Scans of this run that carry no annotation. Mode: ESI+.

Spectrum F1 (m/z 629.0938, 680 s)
M/Z  RA
117.091  23.5
175.134  21.5
233.171  21.6
283.262  100.0
307.262  30.4
323.260  21.6
389.249  27.5
390.254  14.5
438.284  13.6
447.292  51.3
467.306  14.5
467.813  16.9
505.330  24.0
563.374  27.0
621.416  18.1
625.501  24.5
626.501  26.4
629.091  68.5

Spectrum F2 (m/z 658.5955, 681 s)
M/Z  RA
118.117  1.6
133.084  1.5
169.124  1.8
195.119  2.4
233.074  1.5
255.199  1.4
261.104  2.0
282.276  1.7
285.186  1.9
309.278  100.0
310.246  1.4
310.281  12.5
311.290  15.5
345.237  3.4
346.246  1.8
379.258  2.0
655.502  4.5
656.532  2.0

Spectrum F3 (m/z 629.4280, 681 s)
M/Z  RA
117.091  11.5
175.132  9.7
233.171  15.7
283.261  100.0
284.268  12.8
291.214  8.9
307.263  28.4
380.246  10.9
389.254  17.4
390.254  9.0
409.262  14.9
447.289  21.8
505.331  20.4
563.371  13.0
621.418  21.7
626.509  14.7
627.509  8.7
629.428  30.7

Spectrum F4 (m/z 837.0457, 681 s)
M/Z  RA
117.092  10.7
133.088  8.4
149.096  8.3
305.248  66.3
306.257  14.3
365.140  15.3
366.137  8.2
493.384  28.6
513.395  28.4
514.394  9.2
557.420  13.8
833.595  10.8
833.682  9.4
834.065  73.6
834.567  100.0
834.699  28.6
835.066  57.2
837.043  89.8

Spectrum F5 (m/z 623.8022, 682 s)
M/Z  RA
115.076  24.5
117.091  29.3
175.133  55.0
227.201  100.0
228.207  24.4
233.172  46.1
291.215  25.4
339.187  22.6
389.252  48.8
409.269  23.1
447.296  69.0
503.315  19.6
505.329  38.6
525.352  19.6
563.373  62.8
620.530  22.7
621.421  47.0
621.540  48.5

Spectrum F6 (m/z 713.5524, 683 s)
M/Z  RA
216.093  3.3
227.200  4.8
228.205  14.3
229.211  3.8
233.069  3.4
255.210  4.4
309.289  3.3
323.254  7.2
394.416  3.5
403.235  3.9
404.241  5.1
643.474  3.2
644.499  3.2
709.613  4.3
710.594  10.3
711.466  3.6
711.573  9.4
713.555  100.0

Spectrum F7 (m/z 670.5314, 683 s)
M/Z  RA
143.084  4.4
233.080  4.6
283.260  5.1
307.259  3.7
309.292  4.7
311.297  2.9
323.254  9.5
325.202  11.3
365.143  3.4
366.133  3.5
377.327  3.6
383.222  3.4
387.256  9.8
388.248  4.4
667.489  5.4
667.558  4.2
668.551  5.8
670.529  100.0

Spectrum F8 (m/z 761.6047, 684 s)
M/Z  RA
133.085  2.8
133.102  4.4
169.118  3.1
184.067  2.8
199.147  3.4
283.258  9.8
309.280  3.4
339.186  2.8
340.241  2.9
445.224  4.3
446.232  5.7
465.368  8.7
466.370  5.2
479.305  3.6
757.568  4.0
758.585  11.3
759.598  8.4
761.602  100.0

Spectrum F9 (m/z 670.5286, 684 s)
M/Z  RA
121.103  6.4
207.210  5.0
283.263  5.6
307.263  5.0
323.190  10.9
323.259  14.0
325.206  19.6
326.208  9.8
365.139  11.1
366.136  4.3
387.247  8.3
447.289  4.1
602.490  7.4
667.484  4.9
667.530  5.4
667.565  5.9
668.501  4.7
670.528  100.0

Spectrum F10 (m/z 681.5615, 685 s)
M/Z  RA
262.248  1.8
283.265  7.1
284.265  5.0
285.266  2.5
309.275  1.4
337.103  41.7
338.104  13.3
339.108  1.7
361.236  1.2
365.133  100.0
365.199  1.9
366.137  25.9
367.138  3.1
371.250  1.2
399.299  1.1
678.529  2.5
679.545  14.2
681.559  98.2

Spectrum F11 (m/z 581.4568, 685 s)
M/Z  RA
97.064  49.1
121.100  42.2
133.101  61.8
139.160  44.3
153.124  55.7
158.959  42.2
183.118  42.2
265.103  41.3
267.163  66.1
279.230  54.8
299.161  46.9
301.207  83.1
302.214  97.4
303.225  100.0
337.105  79.6
443.342  60.0
579.447  44.3
579.517  80.0

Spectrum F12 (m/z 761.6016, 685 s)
M/Z  RA
148.112  1.9
177.114  3.3
187.150  2.1
259.092  2.0
283.259  18.5
284.258  2.1
309.266  3.0
317.203  1.9
326.276  3.1
438.282  1.9
445.236  5.2
465.366  7.6
466.389  2.3
477.325  2.6
757.581  3.6
758.580  6.4
759.589  10.8
761.603  100.0

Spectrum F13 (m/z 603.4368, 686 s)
M/Z  RA
157.101  7.5
261.101  5.6
297.272  5.2
317.207  8.3
319.190  20.5
319.223  5.8
323.138  4.5
323.193  100.0
324.200  6.6
325.209  95.7
326.214  11.8
327.225  5.1
343.227  5.0
345.238  9.6
365.135  26.5
366.139  5.0
600.479  4.8
601.480  18.2

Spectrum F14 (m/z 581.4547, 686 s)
M/Z  RA
149.098  10.3
151.073  7.8
217.086  6.3
219.206  7.0
229.157  6.3
237.056  6.8
267.157  9.7
283.163  8.5
299.152  8.9
301.214  100.0
302.229  6.3
303.231  25.2
304.232  11.5
324.148  6.4
517.375  10.1
578.476  15.8
579.456  18.4
579.488  22.0

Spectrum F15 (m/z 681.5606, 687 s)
M/Z  RA
119.084  1.3
175.103  1.0
262.246  1.1
283.260  2.1
284.265  6.2
285.274  1.9
337.103  38.0
338.108  9.9
339.111  1.3
361.241  1.3
365.135  100.0
366.138  23.6
367.133  2.7
678.535  2.1
678.602  2.4
679.540  8.1
681.561  83.1

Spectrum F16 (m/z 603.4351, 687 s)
M/Z  RA
109.105  8.1
149.134  6.2
199.178  5.3
261.107  5.6
291.133  5.6
319.189  16.5
323.194  92.1
324.201  23.2
325.210  100.0
326.213  15.1
343.224  6.3
345.239  8.8
346.244  5.6
365.134  17.6
366.152  8.3
600.457  5.8
601.306  5.6
601.485  20.3

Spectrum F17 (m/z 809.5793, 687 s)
M/Z  RA
117.091  16.8
177.113  16.9
184.069  16.8
249.109  16.4
305.245  84.4
310.280  18.7
318.208  15.6
325.214  17.8
365.129  14.2
437.334  16.7
513.392  59.5
514.401  36.6
557.420  14.9
625.411  16.5
806.653  25.6
807.573  49.2
807.656  27.8
809.590  100.0

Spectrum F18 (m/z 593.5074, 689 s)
M/Z  RA
85.103  5.1
135.118  5.1
149.113  3.9
163.113  3.5
203.172  4.0
243.107  3.1
261.132  3.6
266.248  3.3
284.260  4.2
285.270  3.2
313.220  3.2
553.412  3.7
587.209  4.3
590.493  3.9
591.409  4.7
591.456  12.0
591.491  30.0
593.506  100.0

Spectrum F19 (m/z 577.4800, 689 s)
M/Z  RA
95.085  15.5
137.128  4.6
141.126  4.6
149.130  8.9
177.131  5.3
227.201  100.0
228.203  27.8
243.220  4.9
261.113  5.9
279.234  15.5
280.240  4.7
282.246  5.3
301.212  6.3
319.219  13.4
323.191  8.6
337.101  23.2
365.130  10.2
575.463  31.7

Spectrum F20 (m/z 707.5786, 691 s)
M/Z  RA
95.085  1.4
133.088  1.8
227.200  27.5
228.204  3.2
243.096  1.6
293.181  1.4
309.278  7.0
310.283  11.2
311.293  9.6
312.295  2.7
365.136  63.3
366.136  12.3
411.367  1.6
427.292  1.7
704.531  2.5
705.547  2.3
705.612  1.5
707.579  100.0

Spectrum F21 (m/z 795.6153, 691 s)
M/Z  RA
122.106  7.7
156.108  6.6
217.167  7.7
233.172  6.3
269.255  7.0
284.265  8.5
309.291  6.9
311.294  22.1
312.293  7.9
341.264  7.9
380.750  8.7
389.254  6.8
481.357  8.0
515.362  11.2
516.370  7.8
791.680  9.1
793.604  16.6
795.615  100.0

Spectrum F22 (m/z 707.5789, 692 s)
M/Z  RA
125.095  2.6
227.198  20.6
241.152  2.2
283.266  2.0
309.283  4.1
310.287  5.1
311.288  7.4
312.291  1.7
365.136  80.7
366.140  17.9
367.138  3.9
395.263  3.6
643.464  2.6
692.657  2.5
704.552  1.8
704.632  2.2
705.541  3.3
707.579  100.0

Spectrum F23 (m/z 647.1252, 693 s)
M/Z  RA
117.090  12.1
175.135  14.6
186.120  5.5
233.175  7.9
273.182  4.2
291.217  4.4
331.211  4.2
337.104  100.0
389.247  6.7
445.271  4.0
447.295  7.0
505.339  11.6
506.339  5.1
525.354  3.5
563.380  6.1
619.409  4.0
621.411  8.3
644.481  4.6

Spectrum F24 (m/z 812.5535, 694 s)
M/Z  RA
133.088  10.0
149.095  8.1
249.109  14.6
305.247  100.0
306.250  34.4
362.240  9.0
406.262  10.3
513.394  53.3
514.397  17.9
557.424  24.5
558.422  13.5
668.400  6.8
808.585  7.2
809.585  31.2
810.072  33.5
810.590  27.7
810.665  11.5
812.555  33.0

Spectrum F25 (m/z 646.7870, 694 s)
M/Z  RA
117.091  20.4
175.132  23.1
186.125  17.7
233.175  11.5
291.217  14.0
331.211  17.1
337.102  100.0
389.252  14.5
438.289  11.9
447.291  19.1
467.310  11.0
496.328  9.3
505.331  31.6
563.382  23.0
564.376  9.7
619.394  8.6
621.418  12.2
644.470  8.8

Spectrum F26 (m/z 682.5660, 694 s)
M/Z  RA
119.084  1.9
283.258  2.0
285.265  3.6
337.103  40.9
338.105  19.9
339.110  3.8
365.135  100.0
365.196  2.5
366.140  39.5
367.141  7.3
395.245  2.5
401.276  3.3
613.506  1.8
614.515  3.9
679.548  5.0
680.467  2.8
680.540  4.0
682.568  52.7

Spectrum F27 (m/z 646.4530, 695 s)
M/Z  RA
117.092  77.6
157.121  38.4
175.132  85.7
186.124  30.6
233.175  56.0
267.179  25.1
273.186  23.7
291.214  38.5
337.101  100.0
389.250  35.1
409.267  39.1
447.292  81.9
467.309  34.6
503.316  34.8
505.332  54.2
563.376  52.1
621.415  52.7
643.479  36.3

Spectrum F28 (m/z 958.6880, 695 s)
M/Z  RA
99.080  19.3
117.090  35.3
157.123  24.7
175.135  26.3
186.124  31.4
233.173  28.4
244.165  34.5
273.201  15.8
291.209  15.4
302.204  27.9
365.134  53.9
613.514  25.3
614.519  20.4
679.465  15.3
955.715  35.6
956.211  35.7
956.740  15.2
958.687  100.0

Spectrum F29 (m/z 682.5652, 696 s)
M/Z  RA
124.085  2.2
189.165  2.1
337.105  43.5
338.104  17.8
339.115  2.0
347.280  2.0
365.134  100.0
366.138  36.3
367.145  5.5
425.324  2.3
538.496  1.9
551.372  1.9
613.511  2.5
614.511  2.6
679.549  5.4
680.557  6.1
680.801  2.5
682.567  62.3

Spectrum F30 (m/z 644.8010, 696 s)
M/Z  RA
115.074  28.6
117.090  81.7
175.132  58.4
185.114  22.4
233.174  59.5
291.214  38.4
331.209  25.4
371.238  22.7
389.250  52.3
409.267  37.7
438.784  32.1
445.271  24.5
447.290  100.0
503.317  29.3
505.332  43.5
506.334  24.2
563.380  92.5
621.416  70.4

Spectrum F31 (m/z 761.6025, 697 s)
M/Z  RA
97.070  5.3
98.034  5.5
115.077  8.6
147.116  4.7
226.948  6.4
307.255  5.2
309.278  15.0
317.204  10.6
325.273  6.9
395.366  4.9
445.226  12.2
465.366  9.6
483.366  4.8
625.469  6.2
692.588  10.4
757.597  6.8
759.585  100.0
761.604  82.4

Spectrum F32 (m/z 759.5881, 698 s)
M/Z  RA
135.113  6.0
151.100  5.4
158.960  7.9
184.074  8.6
242.203  4.8
307.252  5.6
309.272  4.9
310.284  4.5
317.207  5.3
325.272  5.0
326.301  4.4
421.352  4.7
445.228  5.3
465.372  6.7
625.469  10.8
756.617  6.3
757.579  11.1
759.583  100.0

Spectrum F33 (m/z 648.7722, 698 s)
M/Z  RA
157.122  3.7
186.126  3.3
337.103  100.0
338.107  13.1
380.246  6.2
389.249  4.5
409.266  4.7
409.769  2.7
438.285  3.6
447.292  7.8
448.300  3.1
467.308  4.2
496.829  2.9
505.325  5.3
563.377  4.3
621.410  3.9
622.417  2.7
648.774  11.4

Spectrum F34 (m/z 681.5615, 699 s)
M/Z  RA
243.097  2.6
283.261  5.9
284.266  4.5
285.270  4.3
333.271  1.2
337.103  37.6
337.200  1.3
338.105  7.3
365.134  100.0
366.137  18.7
367.140  5.2
371.266  1.1
613.514  2.5
614.511  1.6
677.565  1.4
679.474  1.3
679.542  3.5
681.560  94.4

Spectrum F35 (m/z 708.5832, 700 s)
M/Z  RA
143.105  2.6
162.135  2.0
189.083  1.9
226.950  2.2
227.198  8.2
228.209  2.1
243.102  2.0
251.233  2.0
283.276  2.0
311.291  9.0
337.106  2.9
365.134  100.0
366.136  26.0
367.140  4.1
430.388  2.4
705.523  3.7
706.605  2.7
708.580  49.2

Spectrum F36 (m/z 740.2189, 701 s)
M/Z  RA
117.091  50.4
157.122  35.2
175.133  100.0
215.145  21.0
233.173  75.6
244.165  18.4
291.215  36.4
389.253  24.0
438.285  22.0
447.293  39.6
467.308  15.4
496.326  17.6
505.333  29.0
506.336  18.8
563.380  26.7
621.421  22.3
679.459  18.3
737.503  22.2

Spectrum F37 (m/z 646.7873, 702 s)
M/Z  RA
115.075  25.3
117.091  61.8
157.121  35.7
175.132  69.1
186.123  47.3
233.173  67.2
291.214  26.3
337.104  100.0
380.244  22.8
389.250  56.2
409.266  24.3
438.288  43.0
447.290  80.6
448.293  23.8
467.305  29.1
505.332  67.5
563.373  59.4
621.417  70.8

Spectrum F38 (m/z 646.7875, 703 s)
M/Z  RA
117.090  54.5
175.132  75.0
186.124  53.9
215.143  36.5
233.173  51.9
244.166  29.8
337.103  100.0
371.238  31.6
380.247  37.3
389.250  54.2
409.266  34.9
438.282  25.5
447.292  95.5
505.335  86.2
506.333  30.9
563.377  64.2
621.419  66.1
622.423  28.2

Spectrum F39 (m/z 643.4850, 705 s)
M/Z  RA
99.080  19.4
115.073  18.2
117.090  50.7
175.132  100.0
233.175  71.0
291.213  32.5
331.208  20.2
349.258  22.0
389.252  45.7
425.312  19.4
438.287  21.4
447.289  43.4
467.309  23.3
505.337  41.2
563.376  44.1
621.417  47.9
622.419  22.3
641.544  34.4

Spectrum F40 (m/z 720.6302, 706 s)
M/Z  RA
201.163  7.5
206.155  6.0
213.136  5.6
221.186  5.4
227.202  7.8
283.262  100.0
284.261  21.4
285.265  6.1
307.274  7.3
311.299  7.5
325.279  16.3
327.296  5.4
393.366  5.4
474.310  7.0
717.533  8.6
717.570  10.4
718.490  5.4
718.565  6.9

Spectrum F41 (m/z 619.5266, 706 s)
M/Z  RA
103.077  2.6
105.096  2.4
158.968  3.2
173.131  2.4
209.117  3.4
225.161  2.7
227.200  38.6
227.242  2.9
227.273  2.7
228.204  5.7
256.235  2.6
310.281  5.5
311.193  3.2
311.286  8.0
365.125  2.4
367.331  2.8
617.502  10.1
619.523  100.0

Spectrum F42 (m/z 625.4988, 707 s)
M/Z  RA
85.062  7.8
109.099  7.8
123.083  9.4
158.961  7.3
228.208  10.6
230.213  7.0
283.165  9.2
311.232  7.6
317.139  7.3
342.342  7.2
343.225  10.4
369.356  6.8
455.333  7.0
466.306  6.9
558.470  9.0
622.544  15.1
623.536  18.8
625.497  100.0

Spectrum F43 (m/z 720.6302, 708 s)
M/Z  RA
141.087  5.4
170.102  4.6
219.171  5.0
255.236  5.0
283.261  100.0
284.268  14.5
307.262  11.1
309.280  6.5
310.283  6.1
311.298  4.7
325.267  8.0
335.248  5.4
351.214  6.6
411.283  5.3
437.305  6.6
717.555  13.4
718.151  4.6
718.530  6.7

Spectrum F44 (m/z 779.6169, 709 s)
M/Z  RA
141.168  7.1
255.231  17.2
267.098  6.6
283.261  30.0
284.264  7.0
297.278  22.4
319.160  7.3
335.215  7.2
337.109  6.9
367.130  7.9
437.323  7.4
495.333  9.3
497.361  8.1
499.372  9.4
505.330  7.4
554.374  6.4
777.597  47.6
779.611  100.0

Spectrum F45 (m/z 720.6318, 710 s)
M/Z  RA
215.182  5.8
227.200  18.6
250.202  6.3
252.127  5.9
255.234  8.9
283.260  100.0
284.268  18.2
307.268  21.4
325.272  9.4
337.105  7.1
352.309  5.8
377.273  7.2
421.441  6.4
439.319  7.2
717.541  10.7
718.511  9.5
718.625  7.3
720.622  8.7

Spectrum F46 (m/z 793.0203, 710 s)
M/Z  RA
249.110  26.1
305.248  54.8
306.246  33.2
348.913  16.7
365.131  18.3
384.247  19.1
440.357  19.9
458.376  24.5
513.392  67.4
514.403  24.0
525.280  16.7
557.418  20.8
605.796  18.1
790.041  37.5
790.540  100.0
790.683  18.3
791.055  46.0
793.014  73.1

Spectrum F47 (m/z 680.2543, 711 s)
M/Z  RA
227.197  3.3
228.202  1.4
243.095  1.5
280.263  1.8
283.263  14.5
284.266  4.3
309.280  1.4
327.226  1.8
329.243  1.7
337.104  48.3
338.108  8.3
339.112  2.2
365.136  100.0
366.137  22.4
367.137  1.6
393.281  1.3
611.492  3.2
678.559  1.7

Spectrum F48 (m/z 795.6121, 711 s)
M/Z  RA
87.049  6.4
105.071  7.3
171.098  6.0
233.176  5.6
267.150  6.0
309.286  5.6
313.201  6.0
481.281  6.7
513.352  8.4
515.373  16.0
745.166  6.0
791.575  7.2
792.509  10.6
792.596  74.6
793.020  47.0
793.509  20.4
793.599  79.5
795.607  100.0

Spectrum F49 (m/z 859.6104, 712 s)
M/Z  RA
99.082  7.8
101.095  8.6
115.074  14.2
157.123  22.2
175.134  21.1
233.171  18.0
271.204  7.2
337.108  10.1
425.378  10.6
505.332  7.2
525.845  10.2
563.374  10.0
680.614  15.1
792.598  100.0
793.595  38.3
841.569  7.3
856.700  12.6
857.677  9.5

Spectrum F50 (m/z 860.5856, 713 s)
M/Z  RA
117.091  7.3
150.137  5.6
186.125  8.2
192.077  6.4
233.173  8.8
367.264  5.6
496.318  5.6
496.837  7.1
547.452  5.9
621.396  6.5
680.619  10.4
792.594  100.0
793.600  59.0
794.591  17.6
795.606  6.4
853.577  6.7
857.684  5.8
858.691  5.3

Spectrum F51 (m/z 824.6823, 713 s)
M/Z  RA
119.083  6.0
216.177  5.9
255.232  100.0
256.230  11.3
283.266  6.0
289.248  5.7
297.285  10.7
415.273  5.6
438.376  5.8
511.408  7.7
641.922  5.9
679.467  8.8
821.603  6.2
821.653  8.6
821.694  6.0
822.589  10.7
822.654  10.4
824.684  36.2

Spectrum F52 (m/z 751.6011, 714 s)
M/Z  RA
175.133  9.5
178.115  8.2
265.246  11.2
283.259  9.9
309.278  45.6
310.275  17.1
311.294  9.6
337.109  15.1
400.269  10.0
533.326  8.1
563.370  8.4
621.430  8.8
705.520  12.7
748.543  8.8
748.595  17.3
749.556  9.0
749.602  15.1
751.606  100.0

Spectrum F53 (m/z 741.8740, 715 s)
M/Z  RA
115.077  33.5
117.092  45.5
157.121  38.0
175.131  82.8
186.120  28.9
233.173  100.0
273.188  27.8
389.249  32.9
409.264  26.3
447.286  29.4
505.338  50.8
563.365  30.8
612.415  27.5
621.424  32.4
679.457  32.1
737.501  50.7
738.498  31.0
739.602  57.8

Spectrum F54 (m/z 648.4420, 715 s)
M/Z  RA
233.172  2.2
249.115  1.5
283.266  1.5
292.217  1.5
337.103  100.0
338.107  12.0
389.259  2.5
447.291  3.5
467.308  1.8
503.314  1.4
505.333  2.1
564.380  1.7
621.415  4.2
622.431  1.4
645.485  4.0
645.532  2.8
646.493  4.6
648.440  10.1

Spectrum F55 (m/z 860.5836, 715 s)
M/Z  RA
117.093  13.4
133.099  17.2
157.120  19.4
175.130  8.9
233.176  10.3
273.197  8.1
278.246  12.2
291.223  8.3
505.334  8.8
549.422  16.2
563.377  13.6
792.596  100.0
793.597  54.7
794.615  15.0
795.570  11.2
857.632  14.3
857.700  8.6
858.659  9.8

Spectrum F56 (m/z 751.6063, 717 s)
M/Z  RA
200.124  8.3
213.184  7.1
227.230  7.3
229.141  8.6
233.173  9.1
247.237  10.2
309.282  8.1
310.277  10.2
380.247  7.7
497.359  7.1
507.350  9.8
525.348  13.0
747.635  7.7
748.585  9.1
749.519  7.9
749.607  24.6
749.881  8.3
751.608  100.0

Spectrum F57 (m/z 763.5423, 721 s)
M/Z  RA
157.121  18.3
175.133  43.9
186.126  13.0
233.176  12.6
309.279  15.5
380.738  12.5
407.293  13.0
438.284  13.0
445.280  16.8
505.334  20.7
554.374  12.5
563.376  16.0
564.381  14.1
679.464  32.1
680.481  14.5
759.590  13.7
760.574  12.4
761.601  100.0

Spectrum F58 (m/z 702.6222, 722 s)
M/Z  RA
115.074  4.9
117.103  7.7
165.087  5.9
267.228  6.8
309.276  100.0
309.330  7.6
310.278  13.1
311.292  11.9
312.290  9.4
347.215  5.3
348.339  5.8
365.138  27.2
415.293  5.5
634.482  5.1
649.119  6.1
699.538  7.3
700.789  7.8
702.628  6.8

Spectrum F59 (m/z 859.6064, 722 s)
M/Z  RA
99.079  21.1
115.075  30.8
149.131  13.7
175.134  37.0
233.175  35.1
398.274  12.9
438.289  13.5
465.357  13.5
679.467  12.9
680.616  16.8
792.595  100.0
793.603  23.9
794.615  18.2
795.554  18.4
796.553  17.0
855.638  29.0
856.685  12.9
857.654  19.1

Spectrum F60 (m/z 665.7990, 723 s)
M/Z  RA
115.074  4.1
117.090  6.1
175.132  10.6
186.124  3.3
233.175  11.3
291.218  6.3
325.195  4.0
365.134  6.2
371.243  4.4
380.247  6.2
389.250  3.4
438.279  4.1
447.288  13.3
505.334  8.6
563.374  8.0
564.379  3.9
621.415  5.3
663.551  100.0

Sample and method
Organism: Homo sapiens
Mass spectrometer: maXis
Study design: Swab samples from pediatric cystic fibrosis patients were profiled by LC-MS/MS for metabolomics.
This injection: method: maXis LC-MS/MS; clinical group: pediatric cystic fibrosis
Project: Pediatric CF samples
